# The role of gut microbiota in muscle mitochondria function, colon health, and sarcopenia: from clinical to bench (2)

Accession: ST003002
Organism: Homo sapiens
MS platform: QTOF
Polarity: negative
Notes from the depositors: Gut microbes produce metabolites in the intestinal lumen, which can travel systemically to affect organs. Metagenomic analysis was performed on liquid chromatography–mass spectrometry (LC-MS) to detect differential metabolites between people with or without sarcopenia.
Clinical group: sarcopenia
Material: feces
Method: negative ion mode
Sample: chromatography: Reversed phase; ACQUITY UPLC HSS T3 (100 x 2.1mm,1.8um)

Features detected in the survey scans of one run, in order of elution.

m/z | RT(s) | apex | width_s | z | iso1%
285.037 | 137 | 3.3e2 | 2 | - | -
154.014 | 137 | 5.9e2 | 5 | - | -
140.047 | 137 | 5.3e2 | 2 | - | -
407.111 | 137 | 5.2e2 | 3 | - | -
323.081 | 137 | 3.8e2 | 3 | - | -
131.037 | 137 | 2.7e2 | 2 | - | -
210.077 | 138 | 8.4e2 | 3 | - | -
94.030 | 138 | 8.3e2 | 4 | - | -
99.009 | 138 | 7.8e2 | 4 | - | -
136.077 | 138 | 4.6e2 | 2 | - | -
198.077 | 139 | 7.3e2 | 4 | - | -
346.900 | 139 | 4.4e2 | 2 | - | -
285.107 | 139 | 2.7e2 | 3 | - | -
250.072 | 139 | 6.1e2 | 3 | - | -
344.902 | 139 | 5.4e2 | 3 | - | -
214.880 | 139 | 3.0e2 | 5 | - | -
170.082 | 140 | 5.0e2 | 4 | - | -
228.088 | 140 | 3.5e2 | 2 | - | -
221.103 | 140 | 3.0e2 | 2 | - | -
299.149 | 140 | 6.3e2 | 6 | - | -
195.933 | 141 | 2.6e2 | 3 | - | -
279.000 | 141 | 9.0e2 | 4 | - | -
124.891 | 141 | 3.2e2 | 6 | - | -
123.045 | 142 | 1.3e3 | 3 | - | -
216.124 | 142 | 9.7e2 | 3 | - | -
168.030 | 142 | 5.8e2 | 2 | - | -
109.030 | 142 | 5.5e2 | 4 | - | -
137.024 | 142 | 5.8e2 | 3 | - | -
203.056 | 143 | 8.4e2 | 3 | - | -
613.200 | 143 | 3.4e2 | 6 | - | -
243.134 | 143 | 3.1e2 | 2 | - | -
117.056 | 144 | 5.6e2 | 4 | - | -
197.903 | 144 | 3.5e2 | 7 | - | -
305.892 | 144 | 1.3e3 | 4 | - | -
113.061 | 144 | 9.2e2 | 3 | - | -
167.033 | 144 | 8.9e2 | 3 | - | -
271.913 | 144 | 8.8e2 | 3 | - | -
81.035 | 144 | 8.5e2 | 4 | - | -
229.155 | 144 | 3.5e2 | 3 | - | -
269.073 | 144 | 3.2e2 | 3 | - | -
257.933 | 145 | 1.5e3 | 3 | - | -
307.889 | 145 | 1.4e3 | 3 | - | -
322.096 | 145 | 1.3e3 | 4 | - | -
269.915 | 145 | 1.3e3 | 4 | - | -
279.979 | 145 | 5.3e2 | 3 | - | -
265.000 | 145 | 5.2e2 | 2 | - | -
189.030 | 145 | 4.5e2 | 3 | - | -
115.041 | 145 | 3.9e2 | 8 | - | -
273.978 | 145 | 3.8e2 | 2 | - | -
291.912 | 145 | 1.2e3 | 3 | - | -
293.909 | 145 | 8.9e2 | 3 | - | -
304.025 | 145 | 6.2e2 | 3 | - | -
551.210 | 145 | 6.1e2 | 8 | - | -
251.021 | 145 | 5.2e2 | 3 | - | -
216.048 | 145 | 5.1e2 | 2 | - | -
213.075 | 146 | 7.1e2 | 4 | - | -
578.228 | 146 | 5.3e2 | 8 | - | -
201.077 | 146 | 3.0e2 | 4 | - | -
187.061 | 146 | 1.2e3 | 3 | - | -
157.087 | 146 | 4.8e2 | 2 | - | -
235.064 | 147 | 1.3e3 | 7 | - | -
251.095 | 147 | 8.3e2 | 8 | - | -
189.076 | 147 | 4.2e2 | 2 | - | -
509.142 | 147 | 3.5e2 | 2 | - | -
173.081 | 148 | 4.4e2 | 7 | - | -
321.029 | 148 | 4.3e2 | 3 | - | -
220.846 | 148 | 3.3e2 | 6 | - | -
217.071 | 148 | 4.5e2 | 2 | - | -
232.975 | 148 | 4.2e2 | 19 | - | -
124.891 | 148 | 3.6e2 | 24 | - | -
184.884 | 149 | 4.2e2 | 7 | - | -
478.072 | 149 | 7.4e2 | 3 | - | -
347.115 | 149 | 3.9e2 | 2 | - | -
181.051 | 149 | 3.7e2 | 3 | - | -
157.863 | 149 | 2.9e2 | 3 | - | -
179.057 | 150 | 1.1e3 | 3 | - | -
99.045 | 150 | 1.0e3 | 3 | - | -
337.103 | 150 | 5.3e2 | 3 | - | -
393.893 | 150 | 3.0e2 | 3 | - | -
983.990 | 150 | 2.9e2 | 4 | - | -
193.816 | 150 | 2.7e2 | 7 | - | -
265.119 | 150 | 4.6e2 | 2 | - | -
94.031 | 151 | 4.8e2 | 5 | - | -
159.066 | 151 | 3.5e2 | 12 | - | -
284.114 | 151 | 6.6e2 | 3 | - | -
307.889 | 151 | 3.8e2 | 2 | - | -
83.050 | 151 | 3.8e2 | 2 | - | -
198.907 | 151 | 2.7e2 | 4 | - | -
143.071 | 152 | 1.4e3 | 7 | - | -
172.098 | 152 | 1.1e3 | 3 | - | -
305.892 | 152 | 5.1e2 | 2 | - | -
271.912 | 152 | 4.1e2 | 2 | - | -
103.920 | 152 | 7.8e2 | 119 | - | -
244.064 | 152 | 4.9e2 | 2 | - | -
214.880 | 153 | 3.5e2 | 29 | - | -
197.903 | 153 | 3.2e2 | 13 | - | -
267.940 | 153 | 2.7e2 | 4 | - | -
201.889 | 153 | 5.4e2 | 68 | - | -
243.897 | 153 | 5.1e2 | 40 | - | -
509.143 | 154 | 4.0e2 | 2 | - | -
130.944 | 154 | 3.5e2 | 3 | - | -
279.233 | 154 | 2.8e2 | 5 | - | -
467.118 | 154 | 3.9e2 | 6 | - | -
157.051 | 155 | 4.0e2 | 3 | - | -
397.150 | 155 | 4.4e2 | 2 | - | -
324.023 | 156 | 8.5e2 | 3 | - | -
245.895 | 156 | 3.1e2 | 4 | - | -
115.040 | 156 | 2.6e2 | 8 | - | -
249.086 | 156 | 2.8e2 | 2 | - | -
194.045 | 157 | 9.4e2 | 3 | - | -
294.045 | 157 | 5.8e2 | 3 | - | -
137.024 | 157 | 4.4e2 | 3 | - | -
184.062 | 157 | 4.3e2 | 4 | - | -
189.077 | 157 | 3.6e2 | 6 | - | -
203.832 | 157 | 3.9e2 | 22 | - | -
281.248 | 157 | 2.6e2 | 3 | - | -
210.900 | 157 | 2.5e2 | 7 | - | -
187.861 | 158 | 7.7e2 | 37 | - | -
236.056 | 158 | 6.1e2 | 3 | - | -
223.842 | 158 | 4.7e2 | 3 | - | -
384.128 | 158 | 4.5e2 | 2 | - | -
187.061 | 158 | 4.4e2 | 2 | - | -
203.886 | 158 | 4.1e2 | 30 | - | -
207.088 | 159 | 1.3e3 | 2 | - | -
192.066 | 159 | 4.8e2 | 3 | - | -
136.078 | 159 | 8.2e2 | 3 | - | -
206.046 | 159 | 3.6e2 | 3 | - | -
390.121 | 159 | 3.3e2 | 2 | - | -
267.092 | 160 | 6.9e2 | 2 | - | -
244.028 | 160 | 5.1e2 | 4 | - | -
393.893 | 160 | 3.2e2 | 8 | - | -
119.037 | 160 | 2.6e2 | 7 | - | -
224.827 | 160 | 6.1e2 | 153 | - | -
189.858 | 160 | 5.3e2 | 93 | - | -
226.072 | 161 | 4.9e2 | 3 | - | -
295.081 | 161 | 3.9e2 | 4 | - | -
167.071 | 161 | 1.4e3 | 3 | - | -
245.895 | 161 | 2.6e2 | 7 | - | -
317.928 | 162 | 6.1e2 | 2 | - | -
319.924 | 162 | 5.6e2 | 2 | - | -
439.024 | 162 | 2.9e2 | 6 | - | -
169.077 | 163 | 3.8e2 | 4 | - | -
130.943 | 163 | 3.5e2 | 9 | - | -
312.075 | 164 | 5.5e2 | 2 | - | -
263.031 | 164 | 4.4e2 | 4 | - | -
181.073 | 165 | 1.4e3 | 4 | - | -
184.883 | 165 | 3.7e2 | 11 | - | -
276.099 | 165 | 1.1e3 | 3 | - | -
94.031 | 165 | 5.8e2 | 3 | - | -
365.134 | 165 | 5.1e2 | 6 | - | -
196.061 | 165 | 5.0e2 | 3 | - | -
255.087 | 165 | 4.7e2 | 3 | - | -
220.846 | 165 | 4.0e2 | 8 | - | -
203.092 | 166 | 8.2e2 | 3 | - | -
232.064 | 166 | 4.0e2 | 4 | - | -
185.082 | 166 | 3.7e2 | 16 | - | -
220.061 | 166 | 4.5e2 | 3 | - | -
217.851 | 166 | 3.6e2 | 7 | - | -
210.900 | 166 | 3.2e2 | 4 | - | -
241.062 | 167 | 6.2e2 | 11 | - | -
981.016 | 167 | 3.7e2 | 153 | - | -
241.108 | 167 | 3.6e2 | 2 | - | -
295.082 | 168 | 6.5e2 | 5 | - | -
276.054 | 168 | 4.6e2 | 4 | - | -
1036.991 | 168 | 2.4e2 | 4 | - | -
108.046 | 169 | 9.1e2 | 3 | - | -
269.067 | 169 | 4.8e2 | 3 | - | -
243.171 | 169 | 2.7e2 | 4 | - | -
152.036 | 169 | 9.8e2 | 3 | - | -
223.063 | 169 | 4.8e2 | 7 | - | -
195.045 | 169 | 4.6e2 | 2 | - | -
208.062 | 169 | 4.3e2 | 3 | - | -
193.816 | 169 | 3.9e2 | 14 | - | -
212.092 | 170 | 6.3e2 | 3 | - | -
236.056 | 170 | 6.1e2 | 4 | - | -
374.931 | 170 | 5.6e2 | 2 | - | -
955.969 | 170 | 3.0e2 | 6 | - | -
255.936 | 170 | 2.9e2 | 3 | - | -
318.102 | 170 | 1.2e3 | 3 | - | -
372.934 | 170 | 5.5e2 | 2 | - | -
224.056 | 171 | 5.0e2 | 3 | - | -
187.098 | 171 | 4.8e2 | 48 | - | -
342.887 | 171 | 8.6e2 | 3 | - | -
123.033 | 171 | 8.1e2 | 3 | - | -
344.884 | 171 | 7.0e2 | 2 | - | -
285.089 | 171 | 5.4e2 | 4 | - | -
245.094 | 171 | 5.0e2 | 3 | - | -
201.076 | 172 | 3.7e2 | 7 | - | -
232.975 | 172 | 3.7e2 | 11 | - | -
182.046 | 172 | 3.5e2 | 2 | - | -
571.184 | 172 | 7.9e2 | 4 | 1 | 43
113.061 | 172 | 7.7e2 | 3 | - | -
251.095 | 172 | 4.3e2 | 2 | - | -
197.903 | 172 | 3.6e2 | 18 | - | -
166.088 | 173 | 8.4e2 | 3 | - | -
184.885 | 173 | 3.4e2 | 5 | - | -
171.066 | 173 | 4.3e2 | 2 | - | -
320.080 | 173 | 3.6e2 | 2 | - | -
303.145 | 173 | 3.3e2 | 3 | - | -
166.866 | 173 | 2.6e2 | 3 | - | -
